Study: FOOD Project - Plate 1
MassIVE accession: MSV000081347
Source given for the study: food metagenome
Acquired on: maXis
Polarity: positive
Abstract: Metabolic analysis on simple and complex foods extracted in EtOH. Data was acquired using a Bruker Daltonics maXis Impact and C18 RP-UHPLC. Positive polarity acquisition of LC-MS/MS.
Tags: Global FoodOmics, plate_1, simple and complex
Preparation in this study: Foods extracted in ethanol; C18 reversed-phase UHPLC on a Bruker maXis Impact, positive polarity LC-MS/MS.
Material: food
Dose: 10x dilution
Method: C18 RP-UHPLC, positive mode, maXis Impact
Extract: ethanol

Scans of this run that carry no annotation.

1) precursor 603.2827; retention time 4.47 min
-----
585.272 | 999
299.139 | 321
586.273 | 312
297.124 | 228
463.207 | 121
462.201 | 114
300.142 | 83
464.212 | 72
587.276 | 65
567.266 | 44
-----

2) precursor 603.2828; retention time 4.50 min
-----
585.271 | 999
586.275 | 534
297.125 | 470
299.141 | 444
462.201 | 301
463.210 | 271
300.139 | 128
298.127 | 128
587.283 | 123
301.152 | 95
-----

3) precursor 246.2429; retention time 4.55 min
-----
246.242 | 999
228.232 | 204
106.087 | 96
88.077 | 63
244.205 | 51
202.217 | 49
102.091 | 29
229.233 | 28
70.068 | 21
-----

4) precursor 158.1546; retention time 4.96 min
-----
158.154 | 999
102.092 | 497
103.097 | 36
114.975 | 28
-----

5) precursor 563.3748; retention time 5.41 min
-----
563.378 | 999
184.072 | 125
227.131 | 42
189.118 | 37
185.076 | 35
415.231 | 31
-----

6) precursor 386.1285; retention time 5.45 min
-----
229.107 | 999
386.130 | 749
230.115 | 559
231.123 | 524
156.012 | 137
215.091 | 111
232.126 | 82
293.071 | 72
245.102 | 69
125.058 | 57
-----

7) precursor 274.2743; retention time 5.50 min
-----
274.273 | 999
254.250 | 204
272.260 | 170
256.262 | 140
106.088 | 110
230.247 | 70
104.073 | 61
88.079 | 51
100.074 | 50
86.062 | 48
-----

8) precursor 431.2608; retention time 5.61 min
-----
133.066 | 999
431.261 | 631
134.069 | 128
111.046 | 52
-----

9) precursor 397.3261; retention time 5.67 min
-----
379.316 | 999
380.317 | 230
397.323 | 203
267.128 | 51
115.960 | 45
-----

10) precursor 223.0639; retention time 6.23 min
-----
209.012 | 999
207.033 | 186
169.033 | 153
211.005 | 145
91.057 | 137
-----

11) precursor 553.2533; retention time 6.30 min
-----
553.253 | 999
195.003 | 747
176.993 | 294
461.207 | 221
359.257 | 143
535.245 | 99
269.041 | 94
479.218 | 84
360.266 | 77
462.209 | 62
-----

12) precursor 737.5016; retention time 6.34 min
-----
737.502 | 999
184.073 | 10
-----

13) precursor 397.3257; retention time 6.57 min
-----
379.314 | 999
380.316 | 281
296.297 | 157
397.323 | 104
381.311 | 70
321.326 | 28
297.298 | 27
154.053 | 21
-----

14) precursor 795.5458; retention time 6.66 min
-----
795.547 | 999
453.323 | 23
313.273 | 18
-----

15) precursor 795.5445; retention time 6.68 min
-----
795.545 | 999
184.077 | 33
-----

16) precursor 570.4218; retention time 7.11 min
-----
227.201 | 999
228.204 | 173
133.085 | 48
-----

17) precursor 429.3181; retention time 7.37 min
-----
429.318 | 999
413.276 | 130
381.180 | 34
414.280 | 26
415.273 | 24
403.252 | 22
-----

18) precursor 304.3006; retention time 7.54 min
-----
304.300 | 999
80.052 | 211
171.014 | 187
155.020 | 72
156.998 | 60
121.014 | 49
137.009 | 44
302.306 | 44
153.002 | 44
-----

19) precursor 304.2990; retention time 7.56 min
-----
304.300 | 999
171.013 | 234
80.051 | 213
153.005 | 93
155.021 | 79
121.014 | 55
139.026 | 49
-----

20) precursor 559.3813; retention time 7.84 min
-----
559.381 | 999
195.002 | 131
367.317 | 78
176.992 | 70
368.323 | 32
469.260 | 32
255.232 | 21
-----

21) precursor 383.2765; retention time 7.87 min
-----
383.277 | 999
381.329 | 210
129.047 | 107
363.319 | 79
145.044 | 75
130.050 | 61
-----

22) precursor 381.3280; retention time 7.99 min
-----
381.329 | 999
129.047 | 377
145.044 | 197
363.318 | 173
127.034 | 72
365.295 | 59
130.048 | 57
366.300 | 48
131.030 | 45
113.017 | 45
-----

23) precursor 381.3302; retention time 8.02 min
-----
381.331 | 999
129.047 | 365
145.043 | 230
363.320 | 111
111.041 | 78
130.051 | 72
365.302 | 70
364.325 | 60
347.283 | 54
361.308 | 37
-----

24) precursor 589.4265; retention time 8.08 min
-----
589.429 | 999
411.363 | 519
412.371 | 72
411.294 | 28
-----

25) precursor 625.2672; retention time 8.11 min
-----
622.029 | 999
623.033 | 258
540.006 | 112
558.017 | 43
477.991 | 39
475.992 | 25
625.264 | 23
541.009 | 22
393.970 | 22
-----

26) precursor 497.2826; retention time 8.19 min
-----
497.276 | 999
441.220 | 212
442.221 | 131
133.088 | 90
171.014 | 57
-----

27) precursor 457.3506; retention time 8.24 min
-----
457.351 | 999
455.307 | 21
-----

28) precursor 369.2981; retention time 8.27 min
-----
369.297 | 999
242.144 | 47
-----

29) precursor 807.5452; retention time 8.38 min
-----
807.546 | 999
283.264 | 69
184.075 | 66
284.267 | 60
-----

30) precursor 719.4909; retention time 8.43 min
-----
719.490 | 999
716.467 | 90
716.967 | 68
717.465 | 47
184.073 | 31
-----

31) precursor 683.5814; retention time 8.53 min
-----
353.285 | 999
354.286 | 173
368.287 | 89
359.282 | 75
368.789 | 54
355.289 | 38
350.276 | 35
-----

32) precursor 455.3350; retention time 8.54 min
-----
455.334 | 999
256.264 | 49
227.202 | 37
189.015 | 28
315.161 | 20
-----

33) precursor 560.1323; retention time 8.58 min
-----
560.132 | 999
358.069 | 506
301.059 | 327
357.063 | 322
225.061 | 289
224.064 | 231
287.008 | 212
359.063 | 199
223.064 | 192
302.060 | 170
-----

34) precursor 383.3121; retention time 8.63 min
-----
383.313 | 999
338.341 | 191
381.332 | 139
83.087 | 87
132.053 | 74
111.118 | 73
303.302 | 67
-----

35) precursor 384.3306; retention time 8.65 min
-----
384.328 | 999
83.087 | 40
121.104 | 39
-----

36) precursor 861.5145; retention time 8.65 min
-----
861.512 | 999
559.286 | 102
184.073 | 57
543.294 | 47
859.495 | 47
-----

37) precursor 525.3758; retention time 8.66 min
-----
525.375 | 999
522.595 | 272
523.599 | 167
381.331 | 126
523.360 | 75
507.415 | 55
-----

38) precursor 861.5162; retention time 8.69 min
-----
861.514 | 999
543.298 | 54
559.298 | 52
859.492 | 47
560.285 | 37
184.075 | 34
-----

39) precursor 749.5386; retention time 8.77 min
-----
749.538 | 999
747.464 | 20
-----

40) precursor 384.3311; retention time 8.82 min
-----
384.328 | 999
92.054 | 78
-----

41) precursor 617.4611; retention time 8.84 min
-----
617.460 | 999
540.005 | 280
477.986 | 116
558.016 | 107
475.993 | 88
455.986 | 64
393.968 | 63
413.976 | 42
415.971 | 38
351.962 | 30
-----

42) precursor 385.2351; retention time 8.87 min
-----
385.235 | 999
92.054 | 476
-----

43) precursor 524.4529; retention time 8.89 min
-----
522.598 | 999
89.061 | 643
133.086 | 383
381.330 | 337
382.337 | 218
507.425 | 164
283.170 | 153
177.111 | 137
73.068 | 95
383.337 | 86
-----

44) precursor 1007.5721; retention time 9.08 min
-----
1007.572 | 999
705.346 | 51
706.350 | 37
360.262 | 32
359.257 | 24
201.163 | 12
361.265 | 10
846.513 | 9
707.352 | 9
-----

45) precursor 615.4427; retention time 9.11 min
-----
615.445 | 999
140.068 | 28
355.068 | 24
558.019 | 24
286.013 | 19
285.012 | 18
356.075 | 17
-----

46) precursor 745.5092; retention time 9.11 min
-----
745.507 | 999
227.200 | 39
228.209 | 33
742.541 | 26
172.137 | 26
743.490 | 20
171.137 | 19
-----

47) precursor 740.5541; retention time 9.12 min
-----
227.201 | 999
171.138 | 719
228.204 | 167
740.551 | 133
172.140 | 105
507.417 | 53
737.511 | 48
-----

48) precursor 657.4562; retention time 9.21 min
-----
657.455 | 999
227.201 | 26
171.138 | 26
-----

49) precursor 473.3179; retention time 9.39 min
-----
361.193 | 999
305.130 | 440
362.196 | 252
417.255 | 175
249.068 | 154
306.131 | 74
418.258 | 67
171.012 | 60
433.301 | 51
155.018 | 33
-----

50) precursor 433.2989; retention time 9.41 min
-----
229.002 | 999
213.006 | 979
197.012 | 900
198.991 | 532
214.987 | 528
247.011 | 468
194.996 | 427
433.300 | 384
232.994 | 300
179.000 | 262
-----

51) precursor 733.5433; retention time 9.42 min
-----
733.543 | 999
184.073 | 80
-----

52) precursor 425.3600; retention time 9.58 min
-----
425.360 | 999
425.299 | 109
425.202 | 47
-----

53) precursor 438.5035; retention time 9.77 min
-----
438.504 | 999
185.894 | 44
230.999 | 37
315.160 | 35
216.003 | 34
-----

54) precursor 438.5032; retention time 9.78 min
-----
438.503 | 999
315.155 | 46
199.007 | 36
132.980 | 26
-----

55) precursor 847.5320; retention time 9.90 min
-----
847.534 | 999
543.292 | 114
545.308 | 81
299.069 | 39
807.991 | 37
-----

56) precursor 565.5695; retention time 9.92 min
-----
282.280 | 999
310.310 | 977
327.339 | 337
299.306 | 301
281.299 | 221
283.283 | 191
311.311 | 172
565.569 | 153
309.327 | 137
300.307 | 68
-----

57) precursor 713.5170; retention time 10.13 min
-----
713.518 | 999
643.518 | 47
-----

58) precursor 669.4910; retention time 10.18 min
-----
669.492 | 999
669.969 | 95
669.381 | 61
669.343 | 51
-----

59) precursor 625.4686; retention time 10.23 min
-----
622.029 | 999
623.033 | 210
540.007 | 117
625.465 | 54
477.989 | 44
558.017 | 39
475.995 | 28
455.985 | 20
-----

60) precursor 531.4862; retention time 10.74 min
-----
531.486 | 999
529.404 | 46
-----

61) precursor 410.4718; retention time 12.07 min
-----
410.473 | 999
80.949 | 139
90.977 | 72
206.895 | 40
158.961 | 37
-----

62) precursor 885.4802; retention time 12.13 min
-----
885.477 | 999
583.253 | 87
226.952 | 33
629.236 | 29
216.924 | 16
478.842 | 14
630.245 | 13
410.857 | 12
585.252 | 12
352.895 | 11
-----
